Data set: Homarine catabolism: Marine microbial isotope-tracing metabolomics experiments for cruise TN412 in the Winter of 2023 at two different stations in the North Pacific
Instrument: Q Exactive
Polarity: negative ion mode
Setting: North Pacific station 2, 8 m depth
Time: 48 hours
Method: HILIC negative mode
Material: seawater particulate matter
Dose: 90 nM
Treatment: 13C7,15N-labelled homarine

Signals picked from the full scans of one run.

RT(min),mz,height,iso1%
23.50,158.072,4.4e4,-
23.53,230.068,4.9e4,-
23.56,110.035,3.6e5,-
23.56,61.027,4.9e4,-
23.56,102.988,3.9e4,-
23.60,196.062,3.9e4,-
23.61,185.083,4.4e4,-
23.63,128.034,1.1e5,-
23.63,80.000,7.2e4,-
23.63,178.025,3.9e4,-
23.64,127.014,9.4e4,-
23.64,100.998,4.3e4,-
23.69,125.071,4.7e4,-
23.69,229.084,4.0e4,-
23.70,94.979,4.1e5,-
23.70,61.988,5.5e4,-
23.70,102.988,4.0e4,-
23.72,220.084,8.3e4,-
23.72,106.016,7.2e4,-
23.72,61.004,5.1e4,-
23.72,235.083,4.8e4,-
23.72,175.026,4.7e4,-
23.72,206.057,3.9e4,-
23.73,78.958,4.0e4,-
23.77,117.020,1.2e5,-
23.77,116.034,1.2e5,-
23.77,80.013,8.1e4,-
23.77,185.046,6.0e4,-
23.77,164.939,5.3e4,-
23.77,157.025,3.9e4,-
23.78,61.017,3.6e5,-
23.78,118.004,6.3e4,-
23.78,146.046,4.0e4,-
23.80,94.004,2.4e5,-
23.80,126.066,6.8e4,-
23.80,124.003,5.1e4,-
23.80,184.072,5.1e4,-
23.80,151.025,5.0e4,-
23.81,116.927,2.0e5,-
23.81,114.030,3.9e4,-
23.83,66.034,5.2e4,-
23.83,215.009,4.0e4,-
23.83,197.068,3.9e4,-
23.84,94.963,9.0e4,-
23.84,147.055,6.6e4,-
23.84,64.018,4.5e4,-
23.84,68.024,4.4e4,-
23.86,123.019,3.8e5,-
23.86,147.030,1.3e5,-
23.86,122.043,8.4e4,-
23.86,107.037,5.7e4,-
23.86,198.052,5.3e4,-
23.86,80.013,5.0e4,-
23.86,80.024,4.4e4,-
23.88,129.055,5.7e4,-
23.88,64.005,5.0e4,-
23.88,183.041,4.7e4,-
23.88,207.953,4.3e4,-
23.89,102.019,1.2e5,-
23.92,174.041,7.2e4,-
23.92,223.083,3.9e4,-
23.94,192.052,4.0e4,-
23.96,230.068,6.3e4,-
23.96,215.010,6.0e4,-
23.96,61.037,4.1e4,-
23.99,256.947,4.2e4,-
24.00,190.918,6.0e4,-
24.00,100.998,5.8e4,-
24.05,63.999,7.2e4,-
24.05,148.014,4.2e4,-
24.06,117.020,1.2e5,-
24.06,144.019,6.6e4,-
24.06,80.013,6.2e4,-
24.06,82.016,5.7e4,-
24.06,61.004,5.5e4,-
24.06,131.045,4.6e4,-
24.06,157.025,4.4e4,-
24.06,183.052,4.3e4,-
24.08,63.961,6.0e4,-
24.09,85.003,3.4e5,-
24.09,85.028,1.0e5,-
24.09,124.003,5.0e4,-
24.09,176.065,4.9e4,-
24.09,108.008,4.0e4,-
24.11,174.078,4.5e4,-
24.13,94.004,2.5e5,-
24.13,93.028,8.2e4,-
24.13,106.016,7.1e4,-
24.13,90.018,7.1e4,-
24.13,103.003,6.7e4,-
24.13,77.013,6.4e4,-
24.13,171.040,6.3e4,-
24.13,70.029,5.6e4,-
24.13,164.057,5.3e4,-
24.13,84.021,5.0e4,-
24.14,94.029,3.7e5,-
24.14,61.001,2.2e5,-
24.14,232.084,8.0e4,-
24.14,144.029,6.8e4,-
24.14,83.993,5.9e4,-
24.14,98.043,5.2e4,-
24.14,113.023,4.6e4,-
24.14,147.019,4.3e4,-
24.14,265.910,4.2e4,-
24.16,94.992,2.3e5,-
24.16,214.081,8.3e4,-
24.16,219.088,8.0e4,-
24.16,114.030,4.9e4,-
24.16,78.958,4.3e4,-
24.17,149.054,1.2e5,-
24.17,117.020,1.1e5,-
24.17,135.038,8.9e4,-
24.17,88.039,6.7e4,-
24.17,112.984,4.9e4,-
24.17,161.035,4.3e4,-
24.19,207.052,6.8e4,-
24.19,139.062,5.7e4,-
24.19,103.029,4.9e4,-
24.19,163.025,4.8e4,-
24.20,112.014,7.6e4,-
24.20,89.980,6.4e4,-
24.20,280.906,6.3e4,-
24.20,244.084,6.0e4,-
24.20,208.072,5.5e4,-
24.20,114.055,4.8e4,-
24.20,159.040,4.6e4,-
24.20,125.054,4.4e4,-
24.22,101.023,1.7e5,-
24.22,153.041,6.7e4,-
24.22,132.029,4.5e4,-
24.23,184.007,9.2e4,-
24.23,165.030,8.4e4,-
24.23,272.924,7.4e4,-
24.23,169.061,6.4e4,-
24.23,188.046,6.4e4,-
24.23,178.073,6.2e4,-
24.25,93.033,2.3e5,-
24.25,162.030,1.7e5,-
24.25,123.038,1.0e5,-
24.25,191.093,6.3e4,-
24.25,90.018,6.1e4,-
24.25,174.030,5.9e4,-
24.25,203.093,5.3e4,-
24.25,164.065,4.8e4,-
24.27,126.019,1.4e5,-
24.27,93.045,9.4e4,-
24.27,196.072,8.2e4,-
24.27,207.088,8.0e4,-
24.27,138.038,7.8e4,-
24.27,166.025,7.1e4,-
24.27,214.933,6.6e4,-
24.27,131.045,6.5e4,-
24.27,235.083,6.1e4,-
24.27,179.046,5.9e4,-
24.27,183.041,5.6e4,-
24.27,112.027,5.5e4,-
24.27,122.071,5.5e4,-
24.27,246.100,4.9e4,-
24.27,114.038,4.6e4,-
24.27,195.088,4.4e4,-
24.28,94.029,4.0e5,-
24.28,145.040,4.8e4,-
24.28,115.003,4.6e4,-
24.28,181.061,4.5e4,-
24.28,256.891,4.2e4,-
24.28,136.039,3.9e4,-
24.28,174.940,3.9e4,-
24.30,120.027,5.3e4,-
24.30,174.974,5.2e4,-
24.30,81.008,4.3e4,-
24.31,178.025,6.8e4,-
24.33,115.039,1.2e5,-
24.33,165.066,4.9e4,-
24.34,188.954,7.8e4,-
24.34,198.956,5.5e4,-
24.34,148.062,4.0e4,-
24.36,115.075,2.2e5,-
24.36,256.911,8.4e4,-
24.36,248.922,4.8e4,-
24.36,129.055,4.4e4,-
24.37,61.017,2.0e5,-
24.39,163.025,4.8e4,-
24.39,159.040,4.2e4,-
24.40,83.000,7.7e4,-
24.40,131.045,4.3e4,-
24.42,238.949,1.0e5,-
24.42,292.905,8.6e4,-
24.42,342.879,6.0e4,-
24.42,100.998,4.3e4,-
24.42,107.011,4.2e4,-
24.43,214.080,8.6e4,-
24.43,197.068,6.2e4,-
24.45,100.003,3.4e5,-
24.45,193.073,2.0e5,-
24.45,345.888,7.4e4,-
24.45,90.018,7.0e4,-
24.45,304.921,6.4e4,-
24.45,198.078,5.6e4,-
24.45,117.030,5.6e4,-
24.45,406.859,5.2e4,-
24.45,68.997,4.8e4,-
24.47,94.040,1.1e5,-
24.47,172.051,8.8e4,-
24.47,130.014,8.5e4,-
24.47,106.016,7.3e4,-
24.47,165.049,5.4e4,-
24.47,104.034,4.4e4,-
24.48,114.985,1.1e5,-
24.48,206.057,6.6e4,-
24.48,169.025,5.9e4,-
24.48,204.053,5.6e4,-
24.50,142.962,1.6e5,-
24.50,365.884,5.5e4,-
24.50,504.835,4.7e4,-
24.51,142.025,6.4e4,-
24.53,109.014,6.2e4,-
24.54,102.055,8.4e4,-
24.54,61.988,8.1e4,-
24.54,219.052,5.1e4,-
24.54,97.011,4.7e4,-
24.56,100.003,2.9e5,-
24.56,154.025,9.5e4,-
24.56,99.008,7.4e4,-
24.57,111.055,4.0e5,-
24.57,115.075,2.8e5,-
24.57,141.965,1.6e5,-
24.57,167.057,1.4e5,-
24.57,188.057,1.1e5,-
24.57,142.061,8.2e4,-
24.59,262.908,4.3e5,-
24.59,196.935,1.5e5,-
24.59,398.870,1.0e5,-
24.59,140.034,8.0e4,-
24.59,206.068,6.9e4,-
24.60,284.407,1.7e5,-
24.60,99.055,1.1e5,-
24.60,186.078,9.6e4,-
24.60,96.032,9.1e4,-
24.60,142.040,7.1e4,-
24.62,158.035,1.6e5,-
24.62,138.019,1.0e5,-
24.62,163.051,8.6e4,-
24.62,141.066,8.5e4,-
24.63,378.874,2.9e5,-
24.63,239.929,1.9e5,-
24.63,300.894,1.2e5,-
24.63,217.073,1.2e5,-
24.65,61.001,3.5e5,-
24.65,210.059,1.4e5,-
24.65,61.036,1.2e5,-
24.65,102.989,9.9e4,-
24.65,176.057,8.0e4,-
24.66,143.107,1.9e5,-
24.67,191.057,2.5e5,-
24.67,458.859,2.3e5,-
24.67,177.041,2.1e5,-
24.67,156.041,1.9e5,-
24.67,132.019,1.8e5,-
24.67,92.049,1.7e5,-
24.67,686.778,1.4e5,-
24.67,80.013,1.3e5,-
24.67,206.937,1.2e5,-
24.67,251.919,1.2e5,-
24.69,390.372,2.9e5,-
24.69,419.867,1.9e5,-
24.69,569.315,1.9e5,-
24.69,165.041,1.9e5,-
24.69,203.057,1.6e5,-
24.69,170.056,1.4e5,-
24.69,99.027,1.3e5,-
24.69,115.050,1.1e5,-
24.69,181.073,1.1e5,-
24.71,304.902,2.4e5,-
24.71,101.060,2.3e5,-
24.71,292.912,1.8e5,-
24.71,258.909,1.4e5,-
24.71,109.003,1.3e5,-
24.72,82.974,1.6e5,-
24.72,168.961,1.4e5,-
24.72,500.815,1.2e5,-
24.74,160.051,4.4e5,-
24.74,110.024,4.2e5,-
24.74,84.008,3.9e5,-
24.74,97.003,3.6e5,-
24.74,79.029,3.3e5,-
24.74,112.003,2.9e5,-
24.74,780.750,2.5e5,-
24.74,93.033,2.3e5,-
24.74,127.014,2.1e5,-
24.74,61.115,2.0e5,-
24.74,151.062,1.9e5,-
24.74,194.057,1.8e5,-
24.74,88.003,1.8e5,-
24.74,162.850,1.8e5,-
24.74,123.030,1.6e5,-
24.74,443.853,1.4e5,-
24.74,214.080,1.2e5,-
24.75,376.881,2.9e5,-
24.75,173.046,2.9e5,-
24.75,727.760,2.8e5,-
24.75,337.888,2.8e5,-
24.75,463.849,2.7e5,-
24.75,349.883,2.7e5,-
24.75,205.073,2.4e5,-
24.75,237.932,2.2e5,-
24.75,228.749,1.4e5,-
24.75,117.020,1.3e5,-
24.77,158.007,2.2e5,-
24.79,621.793,4.3e5,-
24.79,85.040,3.0e5,-
24.79,126.019,2.5e5,-
24.79,137.054,1.6e5,-
24.80,176.046,2.6e5,-
24.80,87.044,2.5e5,-
24.80,168.972,1.8e5,-
24.81,689.442,2.9e5,-
24.81,390.871,2.8e5,-
24.81,84.027,2.7e5,-
24.81,602.801,2.6e5,-
24.83,462.868,4.2e5,-
24.83,87.008,2.5e5,-
24.83,622.295,2.3e5,-
24.83,73.028,1.8e5,-
24.84,496.835,2.6e5,-
24.86,199.955,1.9e5,-
24.87,811.762,4.1e5,-
24.87,179.057,3.8e5,-
24.87,116.024,3.3e5,-
24.87,112.039,3.1e5,-
24.87,115.014,2.5e5,-
24.87,89.013,2.4e5,-
24.87,126.019,1.9e5,-
24.87,177.078,1.7e5,-
24.89,101.034,4.1e5,-
24.89,270.929,2.9e5,-
24.89,652.816,2.6e5,-
24.89,732.762,2.4e5,-
24.89,115.050,2.2e5,-
24.89,527.831,2.1e5,-
24.89,96.056,2.0e5,-
24.89,101.023,1.8e5,-
24.90,676.110,3.1e5,-
24.90,629.784,2.3e5,-
24.90,127.014,1.6e5,-
24.92,443.354,4.2e5,-
24.92,609.789,3.3e5,-
24.92,708.268,2.7e5,-
24.92,470.838,2.5e5,-
24.92,128.980,2.1e5,-
24.93,213.073,2.0e5,-
24.93,112.003,2.0e5,-
24.93,88.003,1.8e5,-
24.95,100.039,4.0e5,-
24.95,129.030,2.6e5,-
